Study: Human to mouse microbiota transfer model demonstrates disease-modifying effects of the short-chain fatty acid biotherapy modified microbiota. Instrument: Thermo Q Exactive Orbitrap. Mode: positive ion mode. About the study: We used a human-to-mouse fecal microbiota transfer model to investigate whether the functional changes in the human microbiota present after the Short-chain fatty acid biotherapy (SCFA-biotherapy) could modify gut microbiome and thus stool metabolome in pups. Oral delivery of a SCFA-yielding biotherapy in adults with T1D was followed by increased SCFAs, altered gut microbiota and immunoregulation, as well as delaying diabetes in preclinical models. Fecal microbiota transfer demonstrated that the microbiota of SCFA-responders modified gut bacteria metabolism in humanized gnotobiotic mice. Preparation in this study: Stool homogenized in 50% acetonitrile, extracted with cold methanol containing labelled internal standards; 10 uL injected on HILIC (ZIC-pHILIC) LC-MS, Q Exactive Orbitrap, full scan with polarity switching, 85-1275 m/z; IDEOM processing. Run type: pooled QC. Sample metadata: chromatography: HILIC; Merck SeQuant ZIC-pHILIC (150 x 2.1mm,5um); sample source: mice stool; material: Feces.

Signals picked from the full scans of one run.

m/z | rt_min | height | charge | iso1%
274.1404 | 13.35 | 1.3e6 | - | -
192.1236 | 13.38 | 5.7e6 | - | -
428.1419 | 13.38 | 3.8e6 | - | -
316.1593 | 13.38 | 1.9e6 | - | -
332.0956 | 13.38 | 1.6e6 | - | -
245.0637 | 13.38 | 1.1e6 | - | -
281.1122 | 13.38 | 1.1e6 | - | -
310.1140 | 13.39 | 5.6e6 | - | -
380.1817 | 13.39 | 2.7e6 | - | -
253.1552 | 13.39 | 2.0e6 | - | -
246.1342 | 13.39 | 1.8e6 | - | -
444.2769 | 13.39 | 1.1e6 | - | -
314.1461 | 13.41 | 1.8e6 | - | -
314.1716 | 13.41 | 1.1e6 | - | -
399.2606 | 13.42 | 1.5e6 | - | -
339.1551 | 13.42 | 1.4e6 | - | -
351.1298 | 13.42 | 1.2e6 | - | -
319.1507 | 13.44 | 2.7e6 | - | -
401.2045 | 13.44 | 1.6e6 | - | -
187.0719 | 13.44 | 1.5e6 | - | -
294.1450 | 13.44 | 1.2e6 | - | -
386.1668 | 13.44 | 1.1e6 | - | -
326.1454 | 13.45 | 4.0e6 | - | -
296.0993 | 13.45 | 2.6e6 | - | -
211.6060 | 13.45 | 1.9e6 | - | -
255.1458 | 13.47 | 4.6e6 | - | -
402.1509 | 13.47 | 2.7e6 | - | -
319.1000 | 13.47 | 2.6e6 | - | -
268.1036 | 13.47 | 1.5e6 | - | -
360.1661 | 13.48 | 2.8e6 | - | -
292.1540 | 13.48 | 1.7e6 | - | -
366.0644 | 13.48 | 1.6e6 | - | -
354.2027 | 13.48 | 1.5e6 | - | -
441.2356 | 13.48 | 1.3e6 | - | -
351.1575 | 13.50 | 1.9e6 | - | -
355.1866 | 13.50 | 1.1e6 | - | -
436.2409 | 13.51 | 2.2e6 | 1 | 31
260.1607 | 13.51 | 1.8e6 | - | -
425.2408 | 13.51 | 1.1e6 | - | -
323.1831 | 13.53 | 5.8e6 | 1 | 17
407.1660 | 13.53 | 2.6e6 | 1 | 22
189.1240 | 13.53 | 2.4e6 | - | -
272.1610 | 13.53 | 1.8e6 | - | -
335.1448 | 13.53 | 1.5e6 | - | -
143.0819 | 13.53 | 1.2e6 | - | -
399.1773 | 13.53 | 1.1e6 | - | -
243.1456 | 13.54 | 5.9e6 | 1 | 13
296.1609 | 13.54 | 3.3e6 | 1 | 23
202.1193 | 13.54 | 1.6e6 | - | -
347.1572 | 13.54 | 1.5e6 | - | -
364.1992 | 13.56 | 4.7e6 | - | -
275.1606 | 13.57 | 3.7e6 | - | -
325.1760 | 13.57 | 2.9e6 | - | -
357.1657 | 13.57 | 1.8e6 | - | -
346.1974 | 13.57 | 1.7e6 | - | -
259.1029 | 13.59 | 2.2e6 | - | -
358.1623 | 13.59 | 1.2e6 | - | -
158.0928 | 13.59 | 1.1e6 | - | -
364.1482 | 13.60 | 4.5e6 | - | -
396.1879 | 13.60 | 1.4e6 | - | -
305.1536 | 13.60 | 1.4e6 | - | -
409.1789 | 13.60 | 1.1e6 | - | -
361.2086 | 13.62 | 1.1e6 | - | -
118.0865 | 13.63 | 5.7e6 | - | -
248.1245 | 13.63 | 2.8e6 | - | -
254.0778 | 13.63 | 2.4e6 | - | -
377.1548 | 13.63 | 2.3e6 | - | -
360.2245 | 13.63 | 1.4e6 | - | -
164.0922 | 13.65 | 4.3e6 | - | -
245.1249 | 13.65 | 1.1e6 | - | -
168.0922 | 13.66 | 1.5e6 | - | -
307.1001 | 13.66 | 1.4e6 | - | -
288.1213 | 13.68 | 2.2e6 | - | -
397.2449 | 13.68 | 1.3e6 | - | -
162.6000 | 13.68 | 1.1e6 | - | -
274.1041 | 13.70 | 4.5e6 | - | -
135.0556 | 13.70 | 2.4e6 | - | -
335.1614 | 13.70 | 1.8e6 | - | -
341.1837 | 13.70 | 1.4e6 | - | -
304.1220 | 13.70 | 1.3e6 | - | -
350.1712 | 13.70 | 1.2e6 | - | -
240.0980 | 13.71 | 2.4e6 | - | -
218.1141 | 13.71 | 2.0e6 | - | -
95.0601 | 13.71 | 1.8e6 | - | -
384.2132 | 13.71 | 1.7e6 | - | -
150.0765 | 13.73 | 3.0e6 | - | -
168.1013 | 13.73 | 1.7e6 | - | -
326.1711 | 13.73 | 1.6e6 | - | -
168.0623 | 13.73 | 1.4e6 | - | -
360.0706 | 13.73 | 1.4e6 | - | -
458.1884 | 13.73 | 1.4e6 | - | -
421.1835 | 13.73 | 1.1e6 | - | -
184.0722 | 13.74 | 1.9e6 | - | -
294.1815 | 13.74 | 1.7e6 | - | -
330.1310 | 13.74 | 1.4e6 | - | -
132.0658 | 13.76 | 3.6e6 | - | -
378.1770 | 13.76 | 2.4e6 | - | -
169.0742 | 13.76 | 2.3e6 | - | -
348.0708 | 13.77 | 4.4e6 | - | -
300.1672 | 13.77 | 1.7e6 | - | -
210.0401 | 13.77 | 1.5e6 | - | -
376.1721 | 13.77 | 1.5e6 | - | -
332.1325 | 13.79 | 3.1e6 | - | -
264.0719 | 13.79 | 3.0e6 | - | -
187.1082 | 13.79 | 2.3e6 | - | -
122.0239 | 13.79 | 1.6e6 | - | -
138.0552 | 13.79 | 1.2e6 | - | -
286.0538 | 13.82 | 2.0e6 | - | -
112.0395 | 13.82 | 1.6e6 | - | -
224.0926 | 13.82 | 1.5e6 | - | -
260.1721 | 13.82 | 1.3e6 | - | -
121.0686 | 13.83 | 1.5e6 | - | -
351.2282 | 13.83 | 1.5e6 | - | -
430.1837 | 13.85 | 1.2e6 | - | -
417.1991 | 13.86 | 4.5e6 | - | -
306.1366 | 13.86 | 1.1e6 | - | -
192.0871 | 13.88 | 4.1e6 | - | -
327.1182 | 13.88 | 1.4e6 | - | -
294.1057 | 13.88 | 1.3e6 | - | -
304.1384 | 13.88 | 1.1e6 | - | -
316.1505 | 13.89 | 4.2e6 | 1 | 16
283.1645 | 13.89 | 2.3e6 | - | -
173.0926 | 13.89 | 1.9e6 | - | -
307.1220 | 13.89 | 1.5e6 | - | -
148.0971 | 13.91 | 5.3e6 | - | -
274.1881 | 13.91 | 3.9e6 | - | -
132.1022 | 13.91 | 3.7e6 | - | -
230.1131 | 13.91 | 3.4e6 | - | -
227.1396 | 13.91 | 2.3e6 | - | -
309.1814 | 13.91 | 1.3e6 | - | -
308.1548 | 13.91 | 1.3e6 | - | -
283.1284 | 13.92 | 1.2e6 | - | -
308.1972 | 13.92 | 1.2e6 | - | -
403.1935 | 13.92 | 1.1e6 | - | -
322.1766 | 13.94 | 4.6e6 | - | -
258.1334 | 13.94 | 3.8e6 | - | -
244.1296 | 13.94 | 2.3e6 | - | -
251.1329 | 13.94 | 1.1e6 | - | -
313.1761 | 13.95 | 3.5e6 | 1 | 19
178.1080 | 13.95 | 2.0e6 | - | -
191.1033 | 13.95 | 1.9e6 | - | -
220.1298 | 13.95 | 1.2e6 | - | -
229.0821 | 13.95 | 1.2e6 | - | -
415.1718 | 13.95 | 1.1e6 | - | -
329.1325 | 13.95 | 1.1e6 | - | -
162.1129 | 13.97 | 2.4e6 | - | -
286.1764 | 13.97 | 1.3e6 | - | -
322.1386 | 13.97 | 1.3e6 | - | -
344.1555 | 13.97 | 1.3e6 | - | -
338.1831 | 13.97 | 1.3e6 | - | -
257.1250 | 13.97 | 1.2e6 | - | -
277.1038 | 13.98 | 1.9e6 | - | -
226.0827 | 14.00 | 2.1e6 | - | -
208.6113 | 14.01 | 2.7e6 | - | -
232.1185 | 14.01 | 2.4e6 | - | -
234.0978 | 14.03 | 5.9e6 | - | -
300.1922 | 14.03 | 2.2e6 | - | -
314.1241 | 14.03 | 2.0e6 | - | -
382.1973 | 14.03 | 1.3e6 | - | -
292.1651 | 14.03 | 1.1e6 | - | -
373.1728 | 14.05 | 4.5e6 | - | -
246.1817 | 14.05 | 3.6e6 | - | -
278.0639 | 14.05 | 3.3e6 | 1 | 13
246.1089 | 14.05 | 2.9e6 | - | -
218.1028 | 14.05 | 2.7e6 | - | -
178.0715 | 14.05 | 2.4e6 | - | -
348.1274 | 14.05 | 1.7e6 | - | -
460.2041 | 14.05 | 1.1e6 | - | -
327.1546 | 14.06 | 1.4e6 | - | -
434.2251 | 14.06 | 1.4e6 | - | -
369.1880 | 14.06 | 1.2e6 | - | -
319.1634 | 14.06 | 1.2e6 | - | -
280.0919 | 14.08 | 1.2e6 | - | -
416.2148 | 14.09 | 3.2e6 | - | -
261.1448 | 14.09 | 1.9e6 | - | -
368.1554 | 14.09 | 1.8e6 | - | -
382.1707 | 14.09 | 1.6e6 | - | -
406.2192 | 14.09 | 1.1e6 | - | -
209.0927 | 14.11 | 3.5e6 | - | -
390.1997 | 14.11 | 1.1e6 | - | -
286.0919 | 14.12 | 1.7e6 | - | -
188.0924 | 14.12 | 1.4e6 | - | -
271.1414 | 14.12 | 1.2e6 | - | -
474.1732 | 14.14 | 1.7e6 | - | -
210.0976 | 14.14 | 1.5e6 | - | -
393.1510 | 14.14 | 1.5e6 | - | -
189.0875 | 14.14 | 1.2e6 | - | -
245.0755 | 14.14 | 1.2e6 | - | -
234.1341 | 14.14 | 1.1e6 | - | -
269.1135 | 14.15 | 4.1e6 | - | -
219.1344 | 14.15 | 3.6e6 | - | -
298.1492 | 14.15 | 1.6e6 | - | -
276.1925 | 14.17 | 2.9e6 | - | -
223.0927 | 14.17 | 2.0e6 | - | -
270.1189 | 14.17 | 1.4e6 | - | -
347.1814 | 14.18 | 1.4e6 | - | -
225.1164 | 14.18 | 1.4e6 | - | -
233.0638 | 14.18 | 1.3e6 | - | -
245.1135 | 14.20 | 2.5e6 | - | -
343.1483 | 14.20 | 1.6e6 | - | -
294.1672 | 14.20 | 1.6e6 | - | -
371.1812 | 14.21 | 1.3e6 | - | -
263.1241 | 14.23 | 2.8e6 | - | -
313.1379 | 14.23 | 1.6e6 | 1 | 27
353.1707 | 14.23 | 1.4e6 | - | -
254.1505 | 14.23 | 1.2e6 | - | -
174.0877 | 14.24 | 3.6e6 | - | -
232.0822 | 14.24 | 2.3e6 | - | -
426.1989 | 14.24 | 1.6e6 | - | -
241.1185 | 14.24 | 1.6e6 | - | -
409.1823 | 14.24 | 1.2e6 | - | -
271.1287 | 14.26 | 2.9e6 | - | -
318.1307 | 14.26 | 2.6e6 | - | -
403.1349 | 14.26 | 1.2e6 | - | -
295.1138 | 14.27 | 5.5e6 | 1 | 15
430.1806 | 14.27 | 1.2e6 | - | -
273.1083 | 14.29 | 3.6e6 | - | -
321.1293 | 14.29 | 2.2e6 | - | -
230.1231 | 14.29 | 1.7e6 | - | -
386.1914 | 14.29 | 1.6e6 | - | -
285.1569 | 14.29 | 1.5e6 | - | -
190.1190 | 14.29 | 1.5e6 | - | -
394.2100 | 14.29 | 1.4e6 | - | -
423.2245 | 14.29 | 1.1e6 | - | -
379.1828 | 14.32 | 4.6e6 | - | -
228.0508 | 14.32 | 2.1e6 | - | -
88.0393 | 14.32 | 1.7e6 | - | -
220.0821 | 14.33 | 3.8e6 | - | -
198.0437 | 14.33 | 3.3e6 | - | -
253.1106 | 14.33 | 1.8e6 | - | -
348.1452 | 14.33 | 1.4e6 | - | -
154.0978 | 14.33 | 1.4e6 | - | -
311.1603 | 14.35 | 2.7e6 | - | -
264.0718 | 14.35 | 2.4e6 | - | -
302.1702 | 14.37 | 2.6e6 | - | -
333.1652 | 14.37 | 1.4e6 | - | -
365.1825 | 14.38 | 2.4e6 | - | -
352.1868 | 14.38 | 2.1e6 | - | -
255.0976 | 14.38 | 1.2e6 | - | -
259.0813 | 14.38 | 1.1e6 | - | -
277.0900 | 14.38 | 1.1e6 | - | -
466.2308 | 14.40 | 1.9e6 | - | -
398.2039 | 14.40 | 1.5e6 | - | -
208.0722 | 14.41 | 3.6e6 | - | -
358.1615 | 14.41 | 1.8e6 | - | -
332.1612 | 14.43 | 2.0e6 | - | -
323.1449 | 14.44 | 1.2e6 | - | -
212.0537 | 14.46 | 5.5e6 | 1 | 12
172.0608 | 14.46 | 4.7e6 | 1 | 13
279.1555 | 14.46 | 2.5e6 | - | -
191.0748 | 14.46 | 2.3e6 | - | -
159.0768 | 14.47 | 5.8e6 | - | -
329.1709 | 14.47 | 3.2e6 | 1 | 32
384.2132 | 14.47 | 3.1e6 | 1 | 22
249.1451 | 14.47 | 2.3e6 | - | -
161.0924 | 14.47 | 1.7e6 | - | -
389.1675 | 14.47 | 1.6e6 | - | -
309.1287 | 14.47 | 1.4e6 | - | -
357.1850 | 14.47 | 1.1e6 | - | -
324.1559 | 14.49 | 1.9e6 | 1 | 27
266.0961 | 14.49 | 1.5e6 | - | -
300.1301 | 14.49 | 1.2e6 | - | -
381.1871 | 14.49 | 1.1e6 | - | -
165.0884 | 14.50 | 2.6e6 | - | -
432.1729 | 14.50 | 1.3e6 | - | -
313.1150 | 14.50 | 1.3e6 | - | -
429.1992 | 14.50 | 1.1e6 | - | -
446.1522 | 14.52 | 5.0e6 | 1 | 27
125.0762 | 14.52 | 4.3e6 | - | -
110.0714 | 14.52 | 4.0e6 | - | -
251.1120 | 14.53 | 2.2e6 | - | -
280.1032 | 14.53 | 1.2e6 | - | -
268.1036 | 14.55 | 2.9e6 | - | -
355.1861 | 14.55 | 1.8e6 | - | -
196.0821 | 14.55 | 1.4e6 | - | -
236.1861 | 14.56 | 3.2e6 | - | -
253.1199 | 14.58 | 4.1e6 | 1 | 26
343.1985 | 14.59 | 2.1e6 | - | -
228.0983 | 14.59 | 2.1e6 | - | -
272.1117 | 14.59 | 1.8e6 | - | -
293.1710 | 14.59 | 1.2e6 | - | -
421.1455 | 14.61 | 1.7e6 | - | -
431.1660 | 14.61 | 1.5e6 | - | -
398.1938 | 14.61 | 1.2e6 | - | -
434.2239 | 14.61 | 1.1e6 | - | -
427.1827 | 14.62 | 2.7e6 | - | -
292.1392 | 14.62 | 2.1e6 | - | -
244.0932 | 14.62 | 1.3e6 | - | -
178.1080 | 14.64 | 2.9e6 | - | -
364.1876 | 14.64 | 1.5e6 | - | -
385.1239 | 14.64 | 1.3e6 | - | -
319.1983 | 14.64 | 1.2e6 | - | -
220.1184 | 14.65 | 2.2e6 | - | -
166.0867 | 14.65 | 1.1e6 | - | -
203.1032 | 14.67 | 3.8e6 | 1 | 15
194.1029 | 14.67 | 1.1e6 | - | -
202.0715 | 14.68 | 2.1e6 | - | -
216.0982 | 14.68 | 1.9e6 | - | -
211.1080 | 14.68 | 1.3e6 | - | -
344.1975 | 14.70 | 1.7e6 | - | -
448.1945 | 14.70 | 1.7e6 | - | -
373.1610 | 14.73 | 1.9e6 | - | -
248.1133 | 14.75 | 4.6e6 | - | -
396.1882 | 14.75 | 1.6e6 | - | -
94.0622 | 14.76 | 3.9e6 | - | -
257.1132 | 14.76 | 2.2e6 | - | -
298.1765 | 14.78 | 3.4e6 | - | -
529.2623 | 14.79 | 1.3e6 | - | -
253.1110 | 14.79 | 1.1e6 | - | -
315.1543 | 14.81 | 2.9e6 | - | -
282.1567 | 14.81 | 1.9e6 | - | -
294.1478 | 14.81 | 1.5e6 | - | -
230.1228 | 14.81 | 1.5e6 | - | -
331.1983 | 14.81 | 1.2e6 | - | -
148.0511 | 14.82 | 2.5e6 | - | -
218.1137 | 14.82 | 1.9e6 | - | -
586.2833 | 14.82 | 1.2e6 | - | -
258.1452 | 14.82 | 1.2e6 | - | -
351.1763 | 14.84 | 3.6e6 | 1 | 23
148.0732 | 14.84 | 3.0e6 | - | -
337.1608 | 14.84 | 2.7e6 | - | -
314.1353 | 14.84 | 1.6e6 | - | -
307.1221 | 14.84 | 1.4e6 | - | -
288.0752 | 14.84 | 1.2e6 | - | -
254.1504 | 14.84 | 1.2e6 | - | -
442.1473 | 14.84 | 1.1e6 | - | -
270.1189 | 14.84 | 1.1e6 | - | -
453.2086 | 14.85 | 1.7e6 | - | -
148.0444 | 14.85 | 1.7e6 | - | -
259.1403 | 14.87 | 4.2e6 | - | -
319.1498 | 14.87 | 1.5e6 | - | -
400.2104 | 14.87 | 1.4e6 | - | -
204.1236 | 14.87 | 1.4e6 | - | -
380.1556 | 14.87 | 1.2e6 | - | -
365.2042 | 14.87 | 1.2e6 | - | -
410.1660 | 14.88 | 3.2e6 | - | -
267.0979 | 14.88 | 2.8e6 | - | -
247.0928 | 14.88 | 2.6e6 | - | -
316.1871 | 14.88 | 2.6e6 | - | -
132.1021 | 14.88 | 1.2e6 | - | -
154.0746 | 14.90 | 4.4e6 | - | -
280.1397 | 14.90 | 2.3e6 | - | -
170.0429 | 14.90 | 2.3e6 | - | -
287.1363 | 14.90 | 2.2e6 | 1 | 27
324.1556 | 14.90 | 1.7e6 | - | -
308.0645 | 14.91 | 5.0e6 | 1 | 12
206.1028 | 14.91 | 4.8e6 | 1 | 10
256.1185 | 14.91 | 3.2e6 | 1 | 16
256.0817 | 14.91 | 3.2e6 | - | -
226.0826 | 14.91 | 3.1e6 | - | -
367.2227 | 14.91 | 2.6e6 | - | -
149.0580 | 14.91 | 1.5e6 | - | -
292.0855 | 14.91 | 1.4e6 | - | -
290.1356 | 14.93 | 4.8e6 | - | -
282.1077 | 14.93 | 3.3e6 | - | -
112.0506 | 14.93 | 2.6e6 | - | -
358.1696 | 14.93 | 1.9e6 | - | -
341.1708 | 14.93 | 1.7e6 | - | -
230.0959 | 14.93 | 1.6e6 | - | -
349.2126 | 14.93 | 1.1e6 | - | -
289.1875 | 14.94 | 1.9e6 | - | -
201.0876 | 14.94 | 1.5e6 | - | -
176.0558 | 14.96 | 4.2e6 | - | -
358.2090 | 14.96 | 1.8e6 | - | -
259.0929 | 14.96 | 1.3e6 | - | -
447.1728 | 14.96 | 1.2e6 | - | -
158.0451 | 14.96 | 1.1e6 | - | -
375.1892 | 14.97 | 1.4e6 | - | -
310.1136 | 14.99 | 4.5e6 | 1 | 14
160.1084 | 14.99 | 2.9e6 | - | -
228.0512 | 14.99 | 1.7e6 | - | -
432.2464 | 14.99 | 1.5e6 | - | -
131.0534 | 15.00 | 4.4e6 | 1 | 16
136.0640 | 15.00 | 3.7e6 | - | -
283.1290 | 15.00 | 1.8e6 | - | -
361.1725 | 15.00 | 1.4e6 | - | -
236.1245 | 15.02 | 2.9e6 | - | -
434.2142 | 15.02 | 2.1e6 | - | -
169.0588 | 15.02 | 2.1e6 | - | -
466.2301 | 15.02 | 1.7e6 | - | -
264.0484 | 15.02 | 1.4e6 | - | -
319.1629 | 15.02 | 1.3e6 | - | -
404.1555 | 15.03 | 2.2e6 | - | -
303.1778 | 15.03 | 1.5e6 | - | -
188.0559 | 15.05 | 5.3e6 | 1 | 10
120.0657 | 15.05 | 4.6e6 | - | -
206.0453 | 15.05 | 3.8e6 | 1 | 14
365.1057 | 15.05 | 3.0e6 | - | -
458.2656 | 15.05 | 2.6e6 | 1 | 27
369.2136 | 15.05 | 1.7e6 | - | -
373.1733 | 15.05 | 1.7e6 | - | -
142.0502 | 15.05 | 1.4e6 | - | -
403.1817 | 15.05 | 1.2e6 | - | -
391.1829 | 15.05 | 1.2e6 | - | -
316.1630 | 15.05 | 1.1e6 | - | -
240.1347 | 15.06 | 3.5e6 | - | -
533.2932 | 15.06 | 1.1e6 | - | -
242.0662 | 15.08 | 1.2e6 | - | -
432.2107 | 15.08 | 1.2e6 | - | -
401.1920 | 15.08 | 1.1e6 | - | -
